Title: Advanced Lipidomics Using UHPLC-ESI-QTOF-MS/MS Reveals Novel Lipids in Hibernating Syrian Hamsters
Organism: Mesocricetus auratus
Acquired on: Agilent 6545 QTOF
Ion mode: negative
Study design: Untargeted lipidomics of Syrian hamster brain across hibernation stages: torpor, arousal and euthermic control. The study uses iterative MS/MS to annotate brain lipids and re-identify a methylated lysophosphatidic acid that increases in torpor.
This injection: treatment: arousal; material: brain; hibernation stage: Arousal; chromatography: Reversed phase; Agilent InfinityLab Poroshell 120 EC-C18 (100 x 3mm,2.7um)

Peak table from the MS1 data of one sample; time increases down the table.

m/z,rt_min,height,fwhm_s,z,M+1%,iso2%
762.622,12.49,5.6e3,3,1,42,-
743.649,12.49,2.2e3,5,-,-,-
773.659,12.49,1.8e3,5,1,66,-
738.652,12.49,1.3e3,6,-,-,-
770.684,12.49,1.3e3,7,1,53,-
221.153,12.49,1.0e3,30,-,-,-
605.021,12.49,9.3e2,12,-,-,-
861.660,12.49,8.6e2,2,-,-,-
910.652,12.49,8.5e2,9,-,-,-
678.638,12.49,7.6e2,4,-,-,-
594.554,12.49,7.2e2,7,-,-,-
859.686,12.50,4.0e3,3,1,56,-
1499.993,12.50,2.1e3,4,1,97,48
828.648,12.50,1.8e3,4,1,57,-
862.662,12.50,1.5e3,3,1,74,-
1521.974,12.50,1.3e3,3,1,96,-
471.280,12.51,1.2e3,39,-,-,-
835.641,12.51,1.2e3,3,1,70,58
799.641,12.51,7.7e2,4,-,-,-
127.054,12.51,7.3e2,35,-,-,-
255.196,12.52,7.4e2,6,-,-,-
355.284,12.53,7.4e2,19,-,-,-
389.273,12.53,2.1e3,2,-,-,-
1062.017,12.53,1.4e3,343,-,-,-
1449.977,12.54,2.5e3,4,1,87,-
1471.959,12.54,1.5e3,4,1,98,-
743.619,12.55,2.1e3,6,1,61,-
705.601,12.55,1.5e3,4,1,60,-
635.597,12.55,1.1e3,8,-,-,-
679.586,12.55,1.1e3,4,-,-,-
253.216,12.55,1.1e3,203,-,-,-
900.750,12.55,8.9e2,3,-,-,-
720.594,12.55,8.1e2,14,-,-,-
1475.993,12.56,3.0e3,3,1,82,41
830.587,12.56,2.7e3,60,-,-,-
1497.975,12.56,1.8e3,3,1,93,-
470.301,12.56,1.4e3,5,-,-,-
1421.943,12.56,7.8e2,3,1,83,76
901.697,12.57,1.1e3,2,-,-,-
433.317,12.57,1.1e3,105,-,-,-
